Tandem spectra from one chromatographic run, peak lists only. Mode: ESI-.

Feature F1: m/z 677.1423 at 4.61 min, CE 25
strong (>30%): 174.956 304.916 411.210 472.854 541.167
medium (5-30%): 112.985 216.071 528.390

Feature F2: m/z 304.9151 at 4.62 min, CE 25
strong (>30%): 174.956
medium (5-30%): 146.961

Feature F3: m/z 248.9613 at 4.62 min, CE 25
strong (>30%): 112.985
medium (5-30%): 180.912 180.923

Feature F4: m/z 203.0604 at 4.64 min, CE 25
strong (>30%): 161.013
medium (5-30%): 114.938 118.965 156.999 203.060

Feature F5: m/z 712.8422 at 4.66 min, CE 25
strong (>30%): 304.916
medium (5-30%): 102.956 112.985 174.956 179.035 213.991 275.286 301.906 372.905

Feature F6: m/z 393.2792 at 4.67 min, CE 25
strong (>30%): 174.956 189.007 219.093 262.939 325.186 349.322

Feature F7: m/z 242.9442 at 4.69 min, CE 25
strong (>30%): 174.956
medium (5-30%): 146.961

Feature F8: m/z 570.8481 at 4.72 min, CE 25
strong (>30%): 174.956 304.915 434.877
medium (5-30%): 203.086 239.033 428.526

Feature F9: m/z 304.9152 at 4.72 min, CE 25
strong (>30%): 174.956
medium (5-30%): 146.961

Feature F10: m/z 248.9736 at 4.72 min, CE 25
strong (>30%): 112.985 248.974
medium (5-30%): 180.912 180.924

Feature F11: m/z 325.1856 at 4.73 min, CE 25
strong (>30%): 325.184
medium (5-30%): 126.905 144.942 174.956 188.949 189.008 279.858
weak (<5%): 146.961

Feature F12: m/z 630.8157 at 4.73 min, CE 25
strong (>30%): 87.553 112.985 172.404 176.378 190.620 215.216 305.889

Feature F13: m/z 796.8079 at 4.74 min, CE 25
strong (>30%): 112.985 144.977 176.984 184.197 217.978 471.819 567.190

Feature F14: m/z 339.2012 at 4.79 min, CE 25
strong (>30%): 339.201
medium (5-30%): 134.976 186.928 203.938 288.902

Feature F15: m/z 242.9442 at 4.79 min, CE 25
strong (>30%): 174.956
medium (5-30%): 146.961

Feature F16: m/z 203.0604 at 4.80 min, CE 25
strong (>30%): 161.013
medium (5-30%): 114.938 118.965 156.999 158.997 203.060

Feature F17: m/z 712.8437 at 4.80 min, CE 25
strong (>30%): 304.915
medium (5-30%): 91.883 102.956 112.985 126.086 174.956 251.909 372.907 480.542 621.169

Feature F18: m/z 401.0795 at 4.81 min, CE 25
strong (>30%): 112.985 331.111 357.090
medium (5-30%): 96.882 156.823 180.973 248.904 265.149 274.718 313.097 333.006

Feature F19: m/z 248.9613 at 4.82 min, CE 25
strong (>30%): 112.985
medium (5-30%): 180.912 180.923

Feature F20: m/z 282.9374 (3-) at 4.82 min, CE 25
strong (>30%): 146.961
medium (5-30%): 83.781 100.207 152.978 167.497 174.957 176.862 214.949 237.926 301.948 457.389

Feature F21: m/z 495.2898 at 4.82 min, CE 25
strong (>30%): 174.957 213.857 290.940 291.887 393.314 427.299
medium (5-30%): 222.934

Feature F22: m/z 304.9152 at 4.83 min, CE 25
strong (>30%): 174.956
medium (5-30%): 146.961

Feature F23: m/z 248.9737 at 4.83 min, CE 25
strong (>30%): 112.985 248.974
medium (5-30%): 180.912 180.924

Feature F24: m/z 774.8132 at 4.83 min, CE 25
strong (>30%): 112.985 213.827 304.915 312.877 434.874
medium (5-30%): 95.064 328.910 406.457 749.049

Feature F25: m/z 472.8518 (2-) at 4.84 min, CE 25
strong (>30%): 174.957 250.678 268.887 268.957 278.915 336.877 506.682
medium (5-30%): 86.496 190.150 324.123 447.714

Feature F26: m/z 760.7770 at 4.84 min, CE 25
strong (>30%): 112.985 214.068 284.931
medium (5-30%): 301.902

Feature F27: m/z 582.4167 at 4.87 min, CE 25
strong (>30%): 174.956 242.944 522.395
medium (5-30%): 142.118 291.253 293.916 304.914 309.774 310.870 310.933

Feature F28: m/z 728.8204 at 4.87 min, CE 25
strong (>30%): 112.985 174.956 236.908 242.944 304.915 325.817

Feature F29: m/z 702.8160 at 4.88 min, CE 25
strong (>30%): 79.989 102.957 112.985 174.955 214.027 278.915 294.886 304.915

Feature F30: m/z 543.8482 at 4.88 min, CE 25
strong (>30%): 110.204 174.955 331.681 360.116

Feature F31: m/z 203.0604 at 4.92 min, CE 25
strong (>30%): 161.013
medium (5-30%): 114.938 118.966 203.060
weak (<5%): 158.998

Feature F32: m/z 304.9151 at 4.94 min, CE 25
strong (>30%): 174.956
medium (5-30%): 146.961

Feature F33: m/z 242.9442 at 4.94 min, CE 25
strong (>30%): 174.956
medium (5-30%): 146.961

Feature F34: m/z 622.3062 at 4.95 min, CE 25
strong (>30%): 492.349 622.307
medium (5-30%): 112.985 184.170 196.038 216.274 304.914

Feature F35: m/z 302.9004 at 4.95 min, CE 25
strong (>30%): 166.924 213.738
medium (5-30%): 157.663 174.956 244.124 281.541

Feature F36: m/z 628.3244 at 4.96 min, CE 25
strong (>30%): 492.348
medium (5-30%): 174.957 213.840 213.861 218.888 288.937 301.901 421.326 491.737 560.339 582.318 601.181

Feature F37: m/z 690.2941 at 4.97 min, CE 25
strong (>30%): 622.306
medium (5-30%): 112.985 174.956 217.060 248.961 257.231 424.291

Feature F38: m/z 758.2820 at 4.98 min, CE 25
strong (>30%): 174.956 215.173 622.304
medium (5-30%): 79.902 103.860 112.985 137.877 212.958 297.022 329.288 358.382 383.287

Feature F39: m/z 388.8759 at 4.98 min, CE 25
strong (>30%): 174.956
medium (5-30%): 223.650 274.923

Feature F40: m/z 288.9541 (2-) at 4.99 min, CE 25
strong (>30%): 158.978 174.956
medium (5-30%): 112.985 115.920 130.983 146.961 248.903
weak (<5%): 260.942

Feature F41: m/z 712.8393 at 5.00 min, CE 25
strong (>30%): 304.915
medium (5-30%): 81.095 97.029 112.985 120.979 174.956 301.952 322.897 372.904 429.807 656.944

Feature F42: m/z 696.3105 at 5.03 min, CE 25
strong (>30%): 213.820 492.348
medium (5-30%): 112.985 135.953 138.172 288.937 394.267 470.201 560.335

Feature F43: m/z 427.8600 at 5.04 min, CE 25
strong (>30%): 83.807 146.470 233.878 291.884 358.225 363.495

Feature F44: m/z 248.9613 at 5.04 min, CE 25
strong (>30%): 112.985
medium (5-30%): 180.912 180.923

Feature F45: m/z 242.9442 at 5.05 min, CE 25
strong (>30%): 174.956
medium (5-30%): 146.961

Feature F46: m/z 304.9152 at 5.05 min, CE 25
strong (>30%): 174.956
medium (5-30%): 146.961

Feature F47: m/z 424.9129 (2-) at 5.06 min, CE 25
strong (>30%): 174.956 213.952 288.937
medium (5-30%): 96.706 100.111 102.808 112.985 120.225 164.927 181.758 195.719 288.907 348.385

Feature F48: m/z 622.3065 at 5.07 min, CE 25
strong (>30%): 622.305
medium (5-30%): 77.041 87.042 103.968 196.039 214.022 386.660 418.893 433.922 492.347

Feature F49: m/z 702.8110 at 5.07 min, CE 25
strong (>30%): 112.985 217.828 294.885 304.913

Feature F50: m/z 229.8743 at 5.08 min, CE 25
strong (>30%): 181.897
medium (5-30%): 103.067 112.300 127.310 135.321 218.502

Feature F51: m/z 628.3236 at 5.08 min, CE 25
strong (>30%): 492.346
medium (5-30%): 112.985 278.914 288.936 483.747 560.338

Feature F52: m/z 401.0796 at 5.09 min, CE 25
strong (>30%): 112.985 180.972 331.112 357.091
medium (5-30%): 174.956 214.159 248.908 264.875 264.938 301.943 313.102 333.001

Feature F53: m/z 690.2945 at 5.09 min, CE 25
strong (>30%): 622.306
medium (5-30%): 112.985 174.956 214.753 214.772 271.985

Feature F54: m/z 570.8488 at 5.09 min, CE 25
strong (>30%): 174.956 304.915
medium (5-30%): 122.945 193.980 213.901 244.924 434.874

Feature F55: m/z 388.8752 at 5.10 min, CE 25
strong (>30%): 174.956
medium (5-30%): 252.912 276.897 281.897

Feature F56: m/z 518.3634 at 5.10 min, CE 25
strong (>30%): 518.365
medium (5-30%): 91.025 174.956 176.056 196.038 301.951 304.916 352.953

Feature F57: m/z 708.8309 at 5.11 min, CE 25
strong (>30%): 112.985 174.956 197.191 216.270 242.943 326.929 368.893 445.051 596.530

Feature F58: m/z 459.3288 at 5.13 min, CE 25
strong (>30%): 459.329
medium (5-30%): 174.956 254.923 265.112

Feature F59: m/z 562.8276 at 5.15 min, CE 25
strong (>30%): 112.985 120.057 174.956 214.077 214.100 274.903 287.016 369.020 370.954 400.872 457.304 494.354

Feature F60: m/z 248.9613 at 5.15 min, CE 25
strong (>30%): 112.985
medium (5-30%): 180.912 180.923

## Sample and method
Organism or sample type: Homo sapiens
Mass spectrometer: ABI Sciex 6600 TripleTOF
Study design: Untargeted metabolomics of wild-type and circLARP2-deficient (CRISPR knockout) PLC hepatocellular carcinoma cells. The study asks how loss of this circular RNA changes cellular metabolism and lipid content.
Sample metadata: genotype: circLARP2 knockout; material: Cultured cells; strain: PLC/PRF/5 (PLC) hepatocellular carcinoma cell line; chromatography: HILIC; ACQUITY UPLC BEH Amide (100 x 2.1mm,1.7um)
Project: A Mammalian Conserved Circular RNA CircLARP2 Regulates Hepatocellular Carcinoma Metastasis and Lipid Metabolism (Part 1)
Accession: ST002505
